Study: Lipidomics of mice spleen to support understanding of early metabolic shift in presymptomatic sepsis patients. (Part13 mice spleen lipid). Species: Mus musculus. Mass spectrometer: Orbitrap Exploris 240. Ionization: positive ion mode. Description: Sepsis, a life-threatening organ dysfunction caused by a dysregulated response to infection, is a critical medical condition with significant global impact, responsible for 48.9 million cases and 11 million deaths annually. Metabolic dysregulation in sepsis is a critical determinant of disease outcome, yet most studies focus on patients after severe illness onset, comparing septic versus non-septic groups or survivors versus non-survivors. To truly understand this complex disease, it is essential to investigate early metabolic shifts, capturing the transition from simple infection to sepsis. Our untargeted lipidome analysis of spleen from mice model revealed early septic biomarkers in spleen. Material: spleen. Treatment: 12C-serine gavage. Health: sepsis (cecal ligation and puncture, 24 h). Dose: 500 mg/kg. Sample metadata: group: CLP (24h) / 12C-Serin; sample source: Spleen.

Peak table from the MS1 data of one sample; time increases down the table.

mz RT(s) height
258.279 67 3.1e5
340.321 67 2.3e5
424.342 68 2.5e6
478.293 68 1.1e6
335.133 68 8.4e5
528.308 68 8.1e5
393.321 68 7.1e5
397.054 68 5.5e5
678.479 68 5.4e5
384.347 68 3.4e5
673.101 68 3.1e5
438.081 68 3.1e5
399.052 68 2.6e5
553.335 68 2.6e5
1008.648 68 2.6e5
466.410 68 2.6e5
410.348 68 3.1e6
688.521 68 1.2e6
224.128 68 9.2e5
291.253 68 8.2e5
482.369 69 3.1e6
644.495 69 1.2e6
634.453 69 5.4e5
482.324 69 4.0e5
349.295 70 2.1e6
366.321 70 1.1e6
422.384 70 3.6e5
394.353 70 3.2e5
438.343 70 1.8e6
600.468 70 1.3e6
395.277 70 5.3e5
418.353 70 5.0e5
590.426 70 5.0e5
373.295 70 3.0e5
305.269 71 9.7e5
556.304 71 5.0e5
406.121 71 4.7e5
394.316 72 4.0e5
378.358 72 2.5e5
556.442 72 1.4e6
377.290 72 4.0e5
366.337 72 3.3e5
864.625 72 2.7e5
606.379 73 3.3e5
227.201 73 2.6e5
512.416 74 1.3e6
326.378 74 7.9e5
356.389 74 5.1e5
820.599 74 3.9e5
502.374 74 3.0e5
790.589 74 2.8e5
282.279 74 2.7e6
300.290 74 1.8e6
504.308 74 2.5e5
468.390 75 1.4e6
776.573 75 7.5e5
415.073 75 4.0e5
746.562 75 3.6e5
496.419 75 3.1e5
540.447 75 2.9e5
616.719 75 2.6e5
261.221 75 2.5e5
732.547 76 1.0e6
702.536 76 4.5e5
341.248 76 3.1e5
215.083 76 2.7e5
616.050 77 3.8e5
284.331 78 2.2e6
688.521 78 1.5e6
548.386 78 1.3e6
424.363 78 1.1e6
475.297 78 7.5e5
492.324 78 7.1e5
621.476 78 4.6e5
923.571 78 2.8e5
407.337 78 2.8e5
572.371 78 2.7e6
658.510 78 5.9e5
644.495 79 2.1e6
363.310 79 6.6e5
293.248 79 5.8e5
380.337 79 4.7e5
333.242 79 4.1e5
460.297 79 2.6e5
399.358 79 2.6e5
370.295 79 2.5e5
298.347 80 1.3e6
614.484 80 5.6e5
600.468 81 2.8e6
518.322 81 6.6e5
317.248 81 1.4e6
570.458 81 9.3e5
302.305 81 8.5e5
357.240 81 6.1e5
285.221 81 5.1e5
580.292 81 3.0e5
530.324 82 1.2e6
277.216 82 5.6e5
319.284 82 4.0e5
354.300 82 3.0e5
331.225 82 2.4e5
309.242 83 1.8e6
449.079 83 6.8e5
382.331 83 2.7e5
286.310 83 2.5e5
526.431 83 7.7e5
251.047 83 5.0e5
270.316 84 1.4e6
219.174 84 6.4e5
454.293 85 2.0e6
283.048 85 1.8e6
528.393 85 1.1e6
241.074 85 9.9e5
283.030 85 8.6e5
248.059 85 3.1e6
227.022 85 2.8e6
494.173 85 2.3e6
430.089 85 1.9e6
282.051 85 1.9e6
449.115 85 1.8e6
207.033 85 1.7e6
375.095 85 1.4e6
322.077 85 1.2e6
548.371 85 1.1e6
227.040 85 9.9e5
250.038 85 8.5e5
342.337 85 8.3e5
229.001 85 8.2e5
524.164 85 6.4e5
623.064 85 5.3e5
227.453 85 5.2e5
506.173 85 5.1e5
256.300 86 2.4e6
203.086 86 1.7e6
341.109 86 1.1e6
226.042 86 1.0e6
431.086 86 9.5e5
462.147 86 7.7e5
482.405 86 6.9e5
227.448 86 5.2e5
267.036 86 5.1e5
489.107 86 4.2e5
576.332 87 2.1e6
558.319 87 8.3e5
590.348 87 7.9e5
552.196 87 7.1e5
399.310 87 7.7e5
357.300 87 6.5e5
636.423 87 6.5e5
439.303 87 4.4e5
438.379 88 8.5e5
487.352 89 1.3e6
407.337 89 8.5e5
336.326 89 4.7e5
452.394 89 3.5e5
462.379 89 3.4e5
344.316 89 3.3e5
480.309 89 1.2e6
526.314 89 8.0e5
428.374 89 6.3e5
282.905 89 2.8e5
452.373 90 7.2e5
394.353 90 3.1e5
368.316 90 2.4e5
363.311 91 2.3e6
380.337 91 1.7e6
464.358 91 1.3e6
436.400 91 6.4e5
368.352 91 6.1e5
686.574 91 5.4e5
387.205 91 4.8e5
408.368 91 4.7e5
287.158 91 3.5e5
431.068 91 3.4e5
658.543 91 3.1e5
520.421 91 2.5e5
523.097 91 1.2e6
548.371 91 8.6e5
540.124 91 8.2e5
352.321 91 8.0e5
324.290 91 4.1e5
568.155 91 3.5e5
480.344 91 3.3e5
425.410 91 3.0e5
319.284 93 1.9e6
412.379 93 9.3e5
336.311 93 5.1e5
364.342 93 4.0e5
392.374 93 3.8e5
333.300 94 4.1e5
373.081 94 4.0e5
357.066 94 3.6e5
414.358 94 2.7e5
654.332 95 2.0e6
710.395 95 1.1e6
682.364 95 6.2e5
637.305 95 6.1e5
696.380 95 2.5e5
482.361 95 6.7e5
510.356 96 3.8e5
